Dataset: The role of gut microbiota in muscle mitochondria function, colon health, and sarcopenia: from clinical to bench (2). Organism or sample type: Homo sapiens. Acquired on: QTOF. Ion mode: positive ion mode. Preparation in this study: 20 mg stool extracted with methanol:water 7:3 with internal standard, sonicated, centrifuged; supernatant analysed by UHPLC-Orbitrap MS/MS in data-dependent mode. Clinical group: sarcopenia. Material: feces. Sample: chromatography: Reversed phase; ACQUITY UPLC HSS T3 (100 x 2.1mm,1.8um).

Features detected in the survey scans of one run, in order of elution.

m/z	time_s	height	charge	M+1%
485.250	396	5.6e2	-	-
484.243	396	4.5e2	-	-
318.227	396	2.6e2	-	-
288.159	396	1.2e3	-	-
502.253	396	6.7e2	-	-
346.258	397	5.9e2	-	-
211.169	397	5.3e2	-	-
332.149	397	5.0e2	-	-
313.237	397	4.3e2	-	-
240.987	397	3.3e2	-	-
266.151	397	4.4e2	-	-
81.070	397	4.4e2	-	-
353.230	398	1.1e3	-	-
423.321	398	9.3e2	-	-
95.085	398	8.2e2	-	-
193.159	398	7.0e2	-	-
445.302	398	6.0e2	-	-
109.101	398	3.7e2	-	-
369.224	398	2.7e2	-	-
175.148	398	5.8e2	-	-
611.343	399	1.0e3	1	37
625.358	399	4.6e2	-	-
339.041	400	3.8e2	-	-
158.153	401	3.8e2	-	-
370.096	401	8.7e2	-	-
143.049	401	4.8e2	-	-
171.044	401	4.6e2	-	-
173.060	401	3.4e2	-	-
549.256	402	1.0e3	1	38
115.054	402	9.5e2	-	-
135.044	402	1.8e3	-	-
310.084	402	7.1e2	-	-
872.315	402	4.9e2	-	-
330.180	403	2.9e2	-	-
625.358	404	4.8e2	-	-
362.326	404	3.2e2	-	-
450.238	405	4.5e2	-	-
353.229	405	4.5e2	-	-
256.263	405	4.4e2	-	-
596.350	405	3.2e2	-	-
367.207	405	2.9e2	-	-
228.196	406	8.8e2	-	-
187.064	406	2.6e2	-	-
95.085	406	3.2e2	-	-
277.178	407	2.9e2	-	-
240.987	407	3.6e2	-	-
492.331	408	3.7e2	-	-
395.276	408	9.1e2	-	-
223.169	408	4.1e2	-	-
283.189	408	3.5e2	-	-
261.101	408	3.2e2	-	-
335.219	409	8.3e2	-	-
391.245	409	7.6e2	-	-
411.272	409	4.2e2	-	-
369.224	409	4.2e2	-	-
80.948	409	2.6e2	-	-
393.261	409	1.3e3	-	-
349.198	409	5.4e2	-	-
364.269	409	3.0e2	-	-
325.199	409	2.4e2	-	-
337.235	410	3.6e2	-	-
107.070	410	3.5e2	-	-
328.248	410	9.0e2	-	-
317.247	410	4.9e2	-	-
81.070	410	4.1e2	-	-
205.143	411	1.6e3	-	-
307.189	411	4.7e2	-	-
318.134	411	5.7e2	-	-
265.179	411	4.2e2	-	-
433.256	411	4.0e2	-	-
394.264	411	3.8e2	-	-
333.203	412	1.0e3	-	-
97.065	412	3.9e2	-	-
291.229	412	1.8e3	-	-
109.065	412	4.5e2	-	-
216.138	413	8.6e2	-	-
89.060	413	3.9e2	-	-
699.283	413	2.8e2	-	-
543.248	414	1.3e3	1	42
201.055	414	1.3e3	-	-
135.044	414	5.1e2	-	-
359.181	414	4.6e2	-	-
277.178	414	3.7e2	-	-
302.138	414	1.3e3	-	-
112.075	414	4.5e2	-	-
319.190	415	4.3e2	-	-
305.172	415	3.9e2	-	-
284.165	415	1.9e3	1	22
385.378	415	1.4e3	1	24
655.274	415	5.2e2	-	-
180.978	416	1.6e3	-	-
241.180	416	4.6e2	-	-
187.064	416	3.1e2	-	-
367.208	417	3.4e2	-	-
267.195	417	2.9e2	-	-
526.430	417	2.7e2	-	-
311.221	417	6.0e2	-	-
529.889	417	5.1e2	-	-
323.183	417	4.7e2	-	-
330.169	417	3.5e2	-	-
531.328	417	3.1e2	-	-
80.948	417	3.0e2	-	-
351.214	418	1.1e3	-	-
295.227	418	9.6e2	-	-
309.204	418	5.9e2	-	-
410.326	418	5.2e2	-	-
255.195	418	3.7e2	-	-
99.979	418	3.4e2	-	-
517.348	419	4.0e2	-	-
279.152	419	3.2e2	-	-
275.199	419	2.5e2	-	-
395.276	419	7.4e2	-	-
272.258	419	6.8e2	-	-
340.190	419	4.5e2	-	-
81.070	419	3.8e2	-	-
186.119	419	3.6e2	-	-
95.085	419	3.5e2	-	-
364.269	420	3.7e2	-	-
360.238	420	2.6e2	-	-
416.352	421	9.4e2	-	-
346.258	421	9.0e2	-	-
263.162	421	4.6e2	-	-
701.298	421	2.7e2	-	-
294.110	422	7.4e2	-	-
347.182	423	9.8e2	-	-
247.168	423	8.1e2	-	-
201.055	423	4.6e2	-	-
293.210	423	1.1e3	-	-
396.310	423	9.7e2	-	-
237.184	424	3.6e2	-	-
325.199	424	3.2e2	-	-
317.247	424	1.0e3	1	29
251.200	424	3.9e2	-	-
388.305	425	3.6e2	-	-
277.178	425	3.2e2	-	-
286.238	425	3.0e2	-	-
336.289	425	1.0e3	-	-
409.235	425	3.8e2	-	-
235.169	425	3.8e2	-	-
189.091	426	9.4e2	-	-
366.170	426	8.9e2	-	-
383.363	426	8.4e2	-	-
217.159	426	5.0e2	-	-
599.274	427	5.2e2	-	-
611.343	427	3.0e2	-	-
274.144	428	1.2e3	-	-
617.330	428	1.2e3	1	34
305.184	428	6.2e2	-	-
354.167	428	4.5e2	-	-
180.102	428	1.5e3	-	-
332.186	428	1.5e3	-	-
635.314	428	8.9e2	-	-
368.185	428	3.7e2	-	-
583.348	428	3.3e2	-	-
407.326	429	5.8e2	-	-
447.319	429	5.1e2	-	-
342.206	430	5.6e2	-	-
95.085	430	3.1e2	-	-
526.430	430	2.6e2	-	-
302.138	432	1.4e3	-	-
253.216	432	5.2e2	-	-
337.235	432	4.8e2	-	-
157.974	432	3.4e2	-	-
324.120	432	5.3e2	-	-
195.138	432	4.3e2	-	-
533.343	432	4.2e2	-	-
531.328	432	3.8e2	-	-
369.224	432	3.5e2	-	-
389.229	432	2.6e2	-	-
288.289	433	1.4e3	-	-
350.304	433	4.9e2	-	-
803.540	433	9.3e2	1	47
373.274	433	6.3e2	-	-
217.159	434	7.3e2	-	-
112.075	434	2.9e2	-	-
81.070	434	2.8e2	-	-
417.336	434	2.7e2	-	-
328.154	435	1.3e3	-	-
364.269	435	3.1e2	-	-
312.290	435	3.0e2	-	-
286.238	435	2.9e2	-	-
277.143	435	9.2e2	-	-
294.169	435	7.5e2	-	-
349.198	436	3.7e2	-	-
443.287	436	8.0e2	-	-
104.993	436	7.5e2	-	-
323.182	436	3.1e2	-	-
80.948	437	3.1e2	-	-
258.279	437	5.8e2	-	-
107.967	437	4.4e2	-	-
451.266	437	3.9e2	-	-
305.173	437	3.5e2	-	-
262.981	438	7.9e2	-	-
291.193	438	6.7e2	-	-
269.211	438	5.7e2	-	-
275.201	438	2.7e2	-	-
82.998	438	2.6e2	-	-
360.217	439	5.6e2	-	-
475.302	439	5.5e2	-	-
240.987	439	3.1e2	-	-
390.357	440	1.3e3	-	-
369.347	440	6.5e2	-	-
389.229	440	5.2e2	-	-
597.292	440	6.2e2	-	-
326.114	440	5.3e2	-	-
449.250	440	5.3e2	-	-
346.211	440	4.4e2	-	-
437.193	441	1.8e3	1	24
432.238	441	6.6e2	-	-
453.166	441	4.9e2	-	-
529.889	441	4.0e2	-	-
290.138	441	1.2e3	-	-
409.256	441	8.3e2	-	-
119.085	441	5.7e2	-	-
130.159	441	4.6e2	-	-
384.111	443	1.5e3	-	-
577.287	443	1.8e3	1	34
669.247	443	1.3e3	1	38
914.360	444	1.2e3	1	69
656.244	444	6.7e2	-	-
672.221	444	6.1e2	-	-
862.421	444	4.9e2	-	-
171.044	444	8.1e2	-	-
443.286	444	4.7e2	-	-
298.144	445	1.9e3	-	-
320.126	445	1.5e3	-	-
930.337	445	1.3e3	1	44
609.235	445	6.4e2	-	-
590.253	445	6.1e2	2	85
953.379	445	5.9e2	-	-
969.357	445	5.0e2	-	-
732.821	445	1.0e3	2	87
878.397	445	3.0e2	-	-
143.049	446	1.2e3	-	-
173.060	446	5.7e2	-	-
84.081	446	3.3e2	-	-
151.099	446	5.4e2	-	-
322.141	447	1.1e3	-	-
112.075	447	5.2e2	-	-
1001.516	447	8.9e2	1	57
304.154	447	8.6e2	-	-
607.274	447	7.8e2	-	-
320.149	447	4.9e2	-	-
985.539	448	4.5e2	1	82
585.294	448	4.4e2	-	-
700.416	448	3.1e2	-	-
300.159	448	4.8e2	-	-
311.144	448	3.3e2	-	-
289.157	449	4.9e2	-	-
107.967	449	4.2e2	-	-
130.159	449	2.7e2	-	-
346.332	450	4.4e2	-	-
466.115	450	3.4e2	-	-
86.096	451	6.6e2	-	-
157.974	451	3.5e2	-	-
371.232	452	4.0e2	-	-
344.196	452	3.5e2	-	-
526.430	452	3.1e2	-	-
389.229	452	4.6e2	-	-
228.129	452	4.2e2	-	-
357.279	453	1.8e3	-	-
595.347	453	6.9e2	-	-
333.203	453	4.3e2	-	-
437.287	453	3.6e2	-	-
451.266	453	3.4e2	-	-
362.123	453	3.3e2	-	-
517.349	453	9.7e2	1	34
375.289	453	4.4e2	-	-
683.375	454	4.0e2	-	-
529.888	454	3.0e2	-	-
503.370	454	2.8e2	-	-
407.301	454	3.7e2	-	-
414.215	455	1.8e3	1	24
661.394	455	1.3e3	1	46
87.044	455	1.2e3	-	-
751.510	455	9.7e2	-	-
421.317	455	7.1e2	-	-
205.144	455	3.7e2	-	-
474.227	455	3.1e2	-	-
262.981	455	5.3e2	-	-
415.319	455	4.9e2	-	-
455.313	455	4.3e2	-	-
335.219	456	3.1e2	-	-
435.271	456	4.9e2	-	-
338.967	456	3.7e2	-	-
941.378	457	1.2e3	1	53
312.157	457	6.8e2	-	-
324.100	457	1.5e3	-	-
575.310	457	1.5e3	1	33
384.111	457	1.3e3	-	-
577.287	457	6.8e2	-	-
597.291	457	4.7e2	-	-
957.355	457	3.5e2	-	-
173.060	457	3.3e2	-	-
171.044	458	4.9e2	-	-
344.196	458	4.7e2	-	-
426.261	459	6.2e2	-	-
819.512	459	1.8e3	1	46
355.263	459	1.6e3	1	30
429.239	459	1.6e3	-	-
498.243	459	8.8e2	-	-
882.500	459	4.9e2	-	-
861.499	459	3.9e2	-	-
408.309	460	5.0e2	-	-
309.258	460	4.8e2	-	-
617.261	461	1.1e3	1	44
227.070	461	8.7e2	-	-
98.060	461	7.0e2	-	-
393.260	461	4.9e2	-	-
714.432	461	4.1e2	-	-
621.292	461	1.1e3	-	-
609.292	462	1.3e3	-	-
437.287	462	6.4e2	-	-
734.328	462	9.1e2	-	-
383.210	463	1.5e3	-	-
738.358	463	5.5e2	-	-
307.225	463	4.0e2	-	-
267.232	463	7.1e2	-	-
281.139	464	1.9e3	-	-
135.081	464	1.4e3	-	-
722.328	464	1.3e3	1	37
91.055	464	8.7e2	-	-
473.264	464	8.6e2	-	-
846.440	464	5.6e2	-	-
107.086	464	4.9e2	-	-
295.117	464	4.6e2	-	-
716.508	464	4.5e2	-	-
460.269	464	1.2e3	1	29
446.253	464	6.7e2	-	-
360.216	465	5.6e2	-	-
233.154	465	4.5e2	-	-
202.058	465	2.8e2	-	-
547.326	465	6.7e2	-	-
391.245	466	1.7e3	1	22
300.159	466	4.4e2	-	-
423.325	467	3.5e2	-	-
375.251	467	1.8e3	1	29
256.964	467	1.2e3	-	-
291.193	467	7.0e2	-	-
499.338	467	6.8e2	-	-
335.258	467	6.1e2	-	-
406.294	467	6.0e2	-	-
389.268	467	3.9e2	-	-
411.250	468	7.4e2	-	-
434.258	468	4.6e2	-	-
395.279	468	2.3e2	-	-
253.162	469	3.8e2	-	-
80.948	469	3.2e2	-	-
583.279	469	1.4e3	1	40
227.070	469	8.7e2	-	-
605.261	469	8.6e2	-	-
362.123	469	6.5e2	-	-
353.316	470	5.7e2	-	-
440.276	470	3.1e2	-	-
101.950	470	1.1e3	-	-
350.135	470	3.8e2	-	-
346.331	470	3.6e2	-	-
377.265	470	3.4e2	-	-
240.987	470	3.2e2	-	-
346.258	470	2.9e2	-	-
302.305	471	1.8e3	1	23
205.143	471	7.4e2	-	-
142.976	471	6.4e2	-	-
82.998	471	3.1e2	-	-
337.235	471	6.4e2	-	-
433.256	472	1.9e3	1	24
284.128	472	1.5e3	-	-
321.279	472	9.1e2	-	-
351.214	472	5.2e2	-	-
269.211	473	6.0e2	-	-
309.204	473	4.4e2	-	-
333.203	473	7.2e2	-	-
228.129	473	6.0e2	-	-
335.219	473	6.0e2	-	-
338.967	473	5.8e2	-	-
163.133	473	5.2e2	-	-
515.333	473	4.2e2	-	-
87.044	474	1.9e3	-	-
304.300	474	9.0e2	-	-
281.247	474	7.6e2	-	-
321.240	474	7.0e2	-	-
315.231	474	2.9e2	-	-
180.978	474	1.5e3	-	-
262.981	474	7.4e2	-	-
314.269	474	4.8e2	-	-
293.210	474	4.7e2	-	-
295.227	474	4.6e2	-	-
344.222	474	4.5e2	-	-
333.242	475	5.6e2	-	-
251.200	475	4.5e2	-	-
80.948	475	3.1e2	-	-
394.201	475	6.1e2	-	-
209.153	476	1.0e3	-	-
437.285	476	1.2e3	-	-
157.018	476	7.9e2	-	-
449.250	476	6.9e2	-	-
557.264	476	4.8e2	-	-
317.248	477	1.4e3	-	-
451.246	477	9.5e2	-	-
395.279	477	7.8e2	-	-
